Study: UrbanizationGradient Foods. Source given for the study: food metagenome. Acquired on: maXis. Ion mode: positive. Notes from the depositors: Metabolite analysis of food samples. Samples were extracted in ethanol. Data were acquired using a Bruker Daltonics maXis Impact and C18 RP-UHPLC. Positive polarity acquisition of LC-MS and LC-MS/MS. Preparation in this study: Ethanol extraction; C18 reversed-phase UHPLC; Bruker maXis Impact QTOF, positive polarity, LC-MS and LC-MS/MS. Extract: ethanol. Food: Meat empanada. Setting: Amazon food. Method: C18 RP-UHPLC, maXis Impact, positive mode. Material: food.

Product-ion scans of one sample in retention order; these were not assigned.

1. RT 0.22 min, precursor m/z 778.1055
90.9772 213
157.0828 999
158.9635 301
206.8954 285
208.8895 177
216.9228 947
218.9188 334
226.9508 556
254.8220 195
256.8195 150
264.8505 201
342.8694 176
365.1059 300
390.7980 144
392.7954 267
400.8275 222
402.8246 271
527.1592 146

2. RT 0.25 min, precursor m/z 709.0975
88.0757 180
203.0545 14
329.0841 17
347.0952 13
365.1074 66
540.0084 36
622.0292 999
623.0308 157
624.0333 15

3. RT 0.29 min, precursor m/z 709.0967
88.0755 197
203.0517 14
329.0844 27
365.1042 20
527.1639 11
540.0143 32
558.0111 12
622.0278 999
623.0326 137
624.0320 30

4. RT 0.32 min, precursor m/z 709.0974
88.0746 209
89.0796 16
177.0438 23
181.9994 18
287.0483 17
329.0823 21
336.0490 26
338.0452 18
477.9843 16
540.0029 43
558.0311 18
622.0283 999
623.0303 136
624.0321 26

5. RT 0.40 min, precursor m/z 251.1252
98.0583 67
122.0956 43
125.0705 205
136.0600 116
154.0722 42
163.1170 34
166.1337 34
167.1196 288
167.9949 37
195.1121 999

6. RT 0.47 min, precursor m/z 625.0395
331.9534 15
351.9594 10
393.9713 27
413.9760 17
415.9737 19
455.9870 23
475.9935 28
477.9891 48
540.0067 125
541.0096 18
558.0159 42
622.0288 999
623.0317 219

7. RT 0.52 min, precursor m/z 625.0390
331.9533 14
393.9703 26
413.9763 15
415.9728 17
455.9879 22
475.9932 27
477.9890 43
540.0057 123
541.0101 19
558.0164 39
622.0285 999
623.0315 214

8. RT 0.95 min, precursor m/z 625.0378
331.9539 15
351.9602 11
393.9707 24
413.9763 16
415.9728 16
455.9879 21
475.9938 27
477.9899 44
540.0057 117
541.0103 18
558.0167 39
622.0292 999
623.0316 214

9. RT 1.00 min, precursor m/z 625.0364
331.9546 14
393.9705 25
413.9775 17
415.9742 17
455.9883 23
475.9937 27
477.9892 44
540.0059 116
541.0084 18
558.0173 41
622.0287 999
623.0316 226

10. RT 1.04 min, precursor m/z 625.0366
331.9538 14
351.9592 11
393.9709 26
413.9781 16
415.9721 14
455.9879 20
475.9934 27
477.9886 45
540.0060 118
541.0086 17
558.0167 36
622.0287 999
623.0316 222

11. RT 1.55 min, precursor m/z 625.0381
331.9546 12
351.9599 11
393.9701 27
413.9763 17
415.9722 15
455.9870 23
475.9955 22
477.9904 42
540.0053 123
541.0088 20
558.0163 39
622.0285 999
623.0316 223

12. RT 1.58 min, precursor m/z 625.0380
331.9539 14
351.9607 11
393.9707 25
413.9769 14
415.9722 14
455.9874 24
475.9942 27
477.9899 43
540.0065 115
541.0096 17
558.0163 38
622.0291 999
623.0312 218

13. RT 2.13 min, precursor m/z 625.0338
331.9547 12
351.9608 10
393.9706 29
413.9764 16
415.9727 15
455.9886 25
475.9940 23
477.9902 41
540.0060 124
541.0089 19
558.0173 38
622.0291 999
623.0325 210

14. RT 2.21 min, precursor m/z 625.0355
331.9526 13
351.9596 11
393.9706 25
413.9770 15
415.9726 16
455.9868 23
475.9938 23
477.9899 46
540.0056 112
541.0092 18
558.0164 36
622.0289 999
623.0319 216

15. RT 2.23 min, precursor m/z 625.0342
331.9539 15
393.9712 29
413.9777 17
415.9720 13
455.9876 25
475.9951 29
477.9891 45
540.0059 121
541.0081 19
558.0163 38
622.0287 999
623.0320 226

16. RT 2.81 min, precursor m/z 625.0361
331.9538 12
351.9599 10
393.9706 28
413.9772 17
415.9718 17
455.9868 24
475.9948 28
477.9885 47
540.0056 125
541.0087 18
558.0164 39
622.0288 999
623.0312 218

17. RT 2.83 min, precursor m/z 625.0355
331.9544 15
393.9705 27
413.9769 17
415.9706 16
455.9866 20
475.9931 27
477.9890 46
540.0059 120
541.0097 20
558.0163 41
622.0283 999
623.0312 216

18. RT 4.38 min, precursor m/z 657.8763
136.0751 172
155.0807 88
173.1281 649
174.1311 118
201.1235 999
202.1237 120
217.1349 195
235.1440 148
244.1661 363
245.1302 137
252.1338 96
300.1918 436
301.1932 104
337.2245 419
365.2171 315
608.3768 419
609.3431 94
609.3833 166

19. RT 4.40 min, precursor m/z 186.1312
102.0336 20
108.0027 245
109.0063 24
109.9978 13
122.0056 240
123.0087 30
124.0016 13
130.0398 43
132.9980 20
138.9665 55
164.9691 11
165.9775 999
166.9814 174
167.9735 126
168.9776 17
183.9883 38

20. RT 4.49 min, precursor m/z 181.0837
94.9939 11
102.0337 30
108.0026 384
120.0440 20
122.0056 385
130.0396 86
132.9978 42
135.0134 11
136.0219 10
138.9667 96
164.9695 12
165.9777 999
166.9856 64

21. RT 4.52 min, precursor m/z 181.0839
90.0332 11
94.9945 12
102.0336 26
108.0026 352
120.0442 17
122.0056 340
130.0396 71
132.9979 33
138.9665 80
164.9698 13
165.9775 999
166.9853 73

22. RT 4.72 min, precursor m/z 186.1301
72.9355 46
75.0251 59
108.0025 245
109.0071 45
122.0055 356
123.0096 51
130.0398 122
131.0446 102
136.9534 51
138.9657 55
142.0765 48
165.9781 999
166.9839 279
167.9727 157

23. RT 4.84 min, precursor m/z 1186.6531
300.1933 222
337.2241 167
365.2216 401
366.2227 87
399.2099 58
463.2575 88
480.2820 999
481.2846 287
609.3448 96
610.3408 63
707.3789 54
724.4040 342
725.4052 201
887.4623 116
888.4714 82
1071.5736 72
1072.6033 59
1186.6514 616

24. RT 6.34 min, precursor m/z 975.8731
70.0646 32
123.0398 39
130.0325 257
131.0350 50
183.1471 47
197.0784 42
233.0782 165
261.0721 999
262.0764 156
263.0691 76
339.2021 84
410.2446 104
443.2379 41
460.2476 36
557.3082 60
670.3912 56
671.3976 35
783.4708 55

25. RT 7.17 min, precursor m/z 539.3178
109.1021 11
123.0429 23
123.0809 14
137.0576 21
139.0753 12
177.0892 17
179.0646 14
195.0960 12
209.0793 19
223.0938 11
235.1281 15
237.1443 12
251.1229 21
267.1184 12
281.1344 13
309.1656 14
537.3417 999
539.3196 407

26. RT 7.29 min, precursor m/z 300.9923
93.0720 15
108.0023 26
109.1008 15
121.1008 22
122.0052 21
123.0801 19
130.0382 18
137.0952 16
165.9781 999
166.9833 193
167.9734 98
168.9790 23
183.9880 37
225.0474 24
267.0012 23
268.0153 41
269.0214 20
300.9924 534

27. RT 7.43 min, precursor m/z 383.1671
97.0653 933
115.0756 360
123.0419 883
123.0790 999
135.1185 334
137.0960 486
161.0945 430
164.0825 298
165.0497 347
179.0683 496
179.1080 390
191.0683 268
193.0853 298
195.0998 384
209.0774 708
223.0946 486
255.1187 410
311.3141 351

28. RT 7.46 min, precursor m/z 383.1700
91.0550 303
95.0875 427
97.0639 310
119.0850 346
121.0627 999
121.1013 725
123.0396 645
123.1166 521
124.0423 295
137.0960 343
147.0794 346
163.1112 416
177.1228 321
179.0643 481
179.1039 507
197.0798 317
209.0771 769
237.1133 317

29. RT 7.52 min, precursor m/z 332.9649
83.0852 19
95.0848 16
101.0589 13
109.0639 18
109.1012 14
113.0593 19
123.0789 13
153.0913 17
165.9774 96
166.9855 999
167.9855 98
168.9801 115
198.9504 12
277.1402 17
332.9659 129

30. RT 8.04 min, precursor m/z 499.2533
97.0649 740
123.0390 999
123.0806 768
123.1158 529
137.0578 931
165.0514 669
167.1076 494
179.0659 740
181.0821 971
193.0832 525
195.0981 700
207.1002 454
219.1413 430
223.0936 541
237.1107 728
253.1358 462
295.1529 657
423.2390 390
